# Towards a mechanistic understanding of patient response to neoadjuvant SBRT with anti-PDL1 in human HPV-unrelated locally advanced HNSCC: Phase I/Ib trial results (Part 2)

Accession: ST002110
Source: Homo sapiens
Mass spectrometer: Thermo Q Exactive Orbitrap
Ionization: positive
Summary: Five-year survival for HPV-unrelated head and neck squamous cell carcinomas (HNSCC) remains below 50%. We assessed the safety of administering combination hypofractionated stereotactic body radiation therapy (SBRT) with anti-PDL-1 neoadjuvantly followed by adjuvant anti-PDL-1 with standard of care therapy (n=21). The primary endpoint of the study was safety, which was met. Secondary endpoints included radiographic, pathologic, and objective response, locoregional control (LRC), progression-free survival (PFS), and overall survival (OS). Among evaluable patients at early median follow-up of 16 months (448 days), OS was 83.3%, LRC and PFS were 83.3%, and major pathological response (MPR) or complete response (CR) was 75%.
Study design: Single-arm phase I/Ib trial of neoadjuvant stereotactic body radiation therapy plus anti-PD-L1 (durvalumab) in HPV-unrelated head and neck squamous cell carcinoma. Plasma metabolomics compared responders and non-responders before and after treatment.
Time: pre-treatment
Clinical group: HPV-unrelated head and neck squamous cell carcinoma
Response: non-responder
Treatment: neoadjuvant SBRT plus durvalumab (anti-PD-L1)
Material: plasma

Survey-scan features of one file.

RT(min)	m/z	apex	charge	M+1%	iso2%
3.37	96.056	1.0e4	-	-	-
3.37	148.087	9.6e3	-	-	-
3.37	82.065	9.1e3	-	-	-
3.37	135.079	9.0e3	-	-	-
3.37	149.082	7.9e3	-	-	-
3.37	154.097	7.8e3	-	-	-
3.37	98.047	7.6e3	-	-	-
3.37	175.098	7.0e3	-	-	-
3.37	109.076	6.8e3	-	-	-
3.37	75.055	6.6e3	-	-	-
3.37	150.066	6.5e3	-	-	-
3.37	139.074	6.4e3	-	-	-
3.37	135.067	6.2e3	-	-	-
3.37	123.055	5.9e3	-	-	-
3.37	121.063	5.8e3	-	-	-
3.37	131.082	5.8e3	-	-	-
3.37	107.060	5.8e3	-	-	-
3.37	87.055	5.5e3	-	-	-
3.37	84.056	5.2e3	-	-	-
3.37	76.039	5.0e3	-	-	-
3.37	111.055	4.9e3	-	-	-
3.37	153.089	4.9e3	-	-	-
3.37	159.076	4.7e3	-	-	-
3.37	94.052	4.6e3	-	-	-
3.37	82.053	4.5e3	-	-	-
3.37	155.118	4.4e3	-	-	-
3.37	178.085	4.0e3	-	-	-
3.37	206.103	4.0e3	-	-	-
3.37	197.103	3.8e3	-	-	-
3.37	138.102	3.8e3	-	-	-
3.37	191.092	3.5e3	-	-	-
3.37	174.090	3.2e3	-	-	-
3.37	118.050	3.2e3	-	-	-
3.37	188.093	2.9e3	-	-	-
3.37	151.074	2.7e3	-	-	-
3.37	86.060	2.6e3	-	-	-
3.37	207.124	2.5e3	-	-	-
3.37	164.082	2.3e3	-	-	-
3.37	114.066	1.8e3	-	-	-
3.37	137.071	1.7e3	-	-	-
3.38	122.071	3.1e4	-	-	-
3.38	366.373	1.8e4	1	31	-
3.38	161.082	1.6e4	-	-	-
3.38	768.552	1.1e4	-	-	-
3.38	137.082	9.1e3	-	-	-
3.38	160.074	8.4e3	-	-	-
3.38	134.071	7.7e3	-	-	-
3.38	177.077	5.9e3	-	-	-
3.38	165.077	5.7e3	-	-	-
3.38	218.103	5.1e3	-	-	-
3.38	150.103	4.9e3	-	-	-
3.38	127.086	4.8e3	-	-	-
3.38	753.557	4.2e3	-	-	-
3.38	220.119	4.2e3	-	-	-
3.38	202.109	3.8e3	-	-	-
3.38	147.066	3.4e3	-	-	-
3.38	226.216	3.2e3	-	-	-
3.38	133.063	3.0e3	-	-	-
3.38	119.090	2.7e3	-	-	-
3.38	274.216	2.6e3	-	-	-
3.38	766.536	2.6e3	-	-	-
3.38	550.628	2.5e3	-	-	-
3.38	838.628	2.3e3	-	-	-
3.38	793.591	2.0e3	-	-	-
3.38	133.051	1.7e3	-	-	-
3.38	742.062	1.6e3	-	-	-
3.39	284.294	4.3e3	-	-	-
3.39	195.993	3.0e3	-	-	-
3.39	158.986	1.8e3	-	-	-
3.40	103.955	2.3e5	-	-	-
3.40	167.093	4.6e3	-	-	-
3.40	179.933	4.1e3	-	-	-
3.40	224.011	3.5e3	-	-	-
3.40	148.935	3.3e3	-	-	-
3.40	219.976	3.0e3	-	-	-
3.40	272.258	2.2e3	-	-	-
3.40	214.253	2.0e3	-	-	-
3.40	89.507	1.3e3	-	-	-
3.40	105.953	9.4e4	-	-	-
3.40	136.022	2.0e4	-	-	-
3.40	796.525	8.5e3	1	46	-
3.40	838.509	7.3e3	-	-	-
3.40	203.933	6.7e3	-	-	-
3.40	154.990	6.4e3	-	-	-
3.40	216.981	5.8e3	-	-	-
3.40	368.425	5.4e3	-	-	-
3.40	790.535	4.8e3	-	-	-
3.40	512.467	4.5e3	-	-	-
3.40	162.907	4.2e3	-	-	-
3.40	136.062	4.1e3	-	-	-
3.40	135.084	3.9e3	-	-	-
3.40	741.527	3.6e3	-	-	-
3.40	157.988	3.6e3	-	-	-
3.40	740.521	3.5e3	-	-	-
3.40	129.958	3.5e3	-	-	-
3.40	724.526	2.9e3	-	-	-
3.40	753.053	2.6e3	-	-	-
3.40	794.060	2.4e3	-	-	-
3.40	767.541	2.3e3	-	-	-
3.40	228.232	2.3e3	-	-	-
3.40	783.516	2.3e3	-	-	-
3.40	697.525	2.3e3	-	-	-
3.40	358.277	2.3e3	-	-	-
3.40	145.127	1.9e3	-	-	-
3.40	468.420	1.8e3	-	-	-
3.40	779.539	1.8e3	-	-	-
3.41	310.310	4.0e4	1	19	-
3.41	123.964	7.3e3	-	-	-
3.41	582.457	6.3e3	-	-	-
3.41	160.996	5.6e3	-	-	-
3.41	254.248	3.2e3	-	-	-
3.41	783.068	2.6e3	-	-	-
3.41	274.273	2.2e3	-	-	-
3.41	179.064	2.1e3	-	-	-
3.42	109.022	2.9e3	-	-	-
3.43	111.020	5.1e4	1	6	-
3.43	151.123	2.8e3	-	-	-
3.43	227.015	1.9e3	-	-	-
3.43	145.031	1.9e3	-	-	-
3.44	98.071	1.1e4	-	-	-
3.44	96.056	4.6e3	-	-	-
3.44	795.607	3.0e3	-	-	-
3.44	231.251	2.7e3	-	-	-
3.44	86.060	2.6e3	-	-	-
3.46	111.522	5.0e3	-	-	-
3.46	482.323	2.4e3	-	-	-
3.47	99.055	1.9e4	-	-	-
3.47	100.063	1.7e4	-	-	-
3.47	652.499	6.5e3	-	-	-
3.47	158.154	4.7e3	-	-	-
3.47	137.096	3.2e3	-	-	-
3.47	106.957	2.1e3	-	-	-
3.47	133.960	2.0e3	-	-	-
3.47	116.071	2.0e3	-	-	-
3.47	116.082	1.6e3	-	-	-
3.47	81.045	6.8e4	-	-	-
3.47	140.082	5.8e4	-	-	-
3.47	638.336	5.2e4	1	37	-
3.47	643.292	3.6e4	1	28	-
3.47	666.368	3.1e4	1	39	-
3.47	621.310	2.9e4	1	39	-
3.47	724.258	2.7e4	1	54	46
3.47	171.100	2.5e4	-	-	-
3.47	608.472	2.4e4	1	34	-
3.47	564.446	1.5e4	-	-	-
3.47	569.402	1.5e4	-	-	-
3.47	85.040	1.4e4	-	-	-
3.47	613.428	1.1e4	-	-	-
3.47	71.060	9.8e3	-	-	-
3.47	213.146	9.8e3	-	-	-
3.47	680.347	7.7e3	-	-	-
3.47	173.078	7.2e3	-	-	-
3.47	226.180	5.3e3	-	-	-
3.47	116.107	5.2e3	-	-	-
3.47	684.318	4.8e3	-	-	-
3.47	659.265	4.8e3	-	-	-
3.47	104.959	4.5e3	-	-	-
3.47	199.180	3.9e3	-	-	-
3.47	171.943	3.2e3	-	-	-
3.47	112.021	2.5e3	-	-	-
3.47	214.180	2.4e3	-	-	-
3.47	141.066	2.2e3	-	-	-
3.47	104.952	1.8e3	-	-	-
3.47	115.095	1.6e3	-	-	-
3.48	135.067	4.1e3	-	-	-
3.48	296.294	4.0e3	-	-	-
3.48	160.074	3.1e3	-	-	-
3.48	197.103	3.0e3	-	-	-
3.48	150.103	2.9e3	-	-	-
3.49	358.277	2.4e3	-	-	-
3.49	144.838	1.9e3	-	-	-
3.49	129.066	1.9e3	-	-	-
3.49	155.154	1.8e3	-	-	-
3.49	201.073	1.6e3	-	-	-
3.49	272.258	1.5e3	-	-	-
3.50	336.326	9.2e3	-	-	-
3.51	179.093	2.9e4	1	9	-
3.51	226.035	2.1e3	-	-	-
3.52	81.045	8.0e4	-	-	-
3.52	140.082	4.2e4	-	-	-
3.52	99.055	2.4e4	-	-	-
3.52	369.351	2.3e4	1	28	-
3.52	104.107	2.1e4	-	-	-
3.52	71.060	1.0e4	-	-	-
3.52	98.071	9.6e3	-	-	-
3.52	137.082	8.5e3	-	-	-
3.52	79.990	6.5e3	-	-	-
3.52	122.924	5.7e3	-	-	-
3.52	135.079	3.7e3	-	-	-
3.52	112.896	3.6e3	-	-	-
3.52	150.066	3.0e3	-	-	-
3.52	769.591	1.9e3	-	-	-
3.52	144.933	1.4e3	-	-	-
3.54	122.071	1.9e4	-	-	-
3.54	161.082	1.1e4	-	-	-
3.54	148.087	6.9e3	-	-	-
3.54	175.098	6.1e3	-	-	-
3.54	134.071	6.1e3	-	-	-
3.54	200.093	4.4e3	-	-	-
3.54	165.077	3.4e3	-	-	-
